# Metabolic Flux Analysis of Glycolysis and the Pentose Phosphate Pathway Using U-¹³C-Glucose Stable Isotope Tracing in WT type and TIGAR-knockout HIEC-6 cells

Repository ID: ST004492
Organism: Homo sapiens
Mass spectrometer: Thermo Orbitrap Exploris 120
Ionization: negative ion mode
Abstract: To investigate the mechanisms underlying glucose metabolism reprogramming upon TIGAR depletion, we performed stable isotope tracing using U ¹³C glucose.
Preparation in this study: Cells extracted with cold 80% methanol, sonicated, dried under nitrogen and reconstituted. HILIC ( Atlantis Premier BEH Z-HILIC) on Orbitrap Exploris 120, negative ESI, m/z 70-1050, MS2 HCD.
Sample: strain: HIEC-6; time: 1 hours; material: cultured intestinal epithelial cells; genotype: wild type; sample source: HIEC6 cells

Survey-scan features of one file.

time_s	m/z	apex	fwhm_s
274	237.9528	2.0e5	2
274	114.9341	7.2e5	3
274	172.9579	5.8e5	3
274	656.9965	3.9e5	4
274	574.9934	3.0e5	4
274	738.9998	2.6e5	4
274	316.9789	2.3e5	8
274	388.0295	2.1e5	4
274	492.9904	2.0e5	4
274	509.0218	1.7e5	3
275	154.9476	8.6e5	2
275	154.0622	8.4e5	1
275	146.0656	8.2e5	1
275	223.0283	6.6e5	49
275	159.9392	6.5e5	4
275	196.9943	4.5e5	5
275	134.0472	2.8e5	22
275	398.9819	2.5e5	7
275	203.0285	2.2e5	5
275	178.9837	2.2e5	5
275	173.0931	4.1e5	2
275	832.0966	1.9e5	4
276	114.9493	6.2e5	2
276	645.0142	2.5e5	4
276	74.0247	1.5e6	2
276	128.0353	1.5e6	4
276	286.1021	8.0e5	3
276	481.0081	5.3e5	4
276	563.0112	4.0e5	4
276	145.0589	1.8e5	1
276	403.1681	1.7e5	2
276	89.0244	1.3e6	4
276	195.0510	1.1e6	5
276	135.0299	1.0e6	4
276	109.0408	7.7e5	3
276	399.0050	4.3e5	4
276	119.0170	4.1e5	4
276	75.0088	2.6e5	5
276	398.1197	1.6e6	3
276	154.0622	1.5e6	3
276	171.0064	7.6e5	2
276	113.0357	7.5e5	1
276	480.1228	6.7e5	4
276	655.2227	5.7e5	2
276	78.9590	4.8e5	3
276	319.0911	4.6e5	3
276	644.1291	3.4e5	4
276	253.1445	2.4e5	5
276	292.0722	2.3e5	3
276	257.0431	2.0e5	3
276	175.0724	1.9e5	3
276	274.9915	1.9e5	3
276	375.1538	1.8e5	2
277	402.1647	1.0e6	2
277	573.2195	7.4e5	2
277	234.9989	3.4e5	3
277	173.0931	3.2e5	2
277	216.0990	2.9e5	3
277	178.0721	2.8e5	3
277	299.1017	2.8e5	2
277	253.0094	2.2e5	3
277	197.0221	2.2e5	3
277	901.2318	2.0e5	3
277	243.0769	1.9e5	3
277	356.0398	1.8e5	2
277	374.0313	1.7e5	3
277	152.9958	9.3e5	3
277	737.2258	6.3e5	2
277	168.0431	4.4e5	3
277	209.1547	4.3e5	5
277	165.0404	4.3e5	6
277	164.0387	4.1e5	3
277	85.0043	3.9e5	10
277	324.0831	2.1e5	3
277	113.0357	1.2e6	2
277	299.0972	7.7e5	2
277	168.9893	6.2e5	4
277	114.0197	5.5e5	3
277	819.2290	3.3e5	3
277	228.0643	3.2e5	2
277	325.1283	2.7e5	2
277	293.1757	2.4e5	4
277	656.1078	2.1e5	3
277	255.2330	6.2e5	81
277	562.1260	4.6e5	4
277	102.0560	3.8e5	2
277	288.1201	3.7e5	3
277	388.1491	2.9e5	2
277	384.1719	2.1e5	2
277	285.0817	1.8e5	2
278	361.1381	8.1e5	2
278	95.0251	1.9e5	3
278	213.0492	1.7e5	3
278	118.0510	1.4e6	1
278	189.0128	8.8e5	1
278	245.0755	7.1e5	2
278	216.0238	2.3e5	4
278	281.0868	1.8e5	3
278	72.0091	6.5e5	2
278	144.0278	3.0e5	1
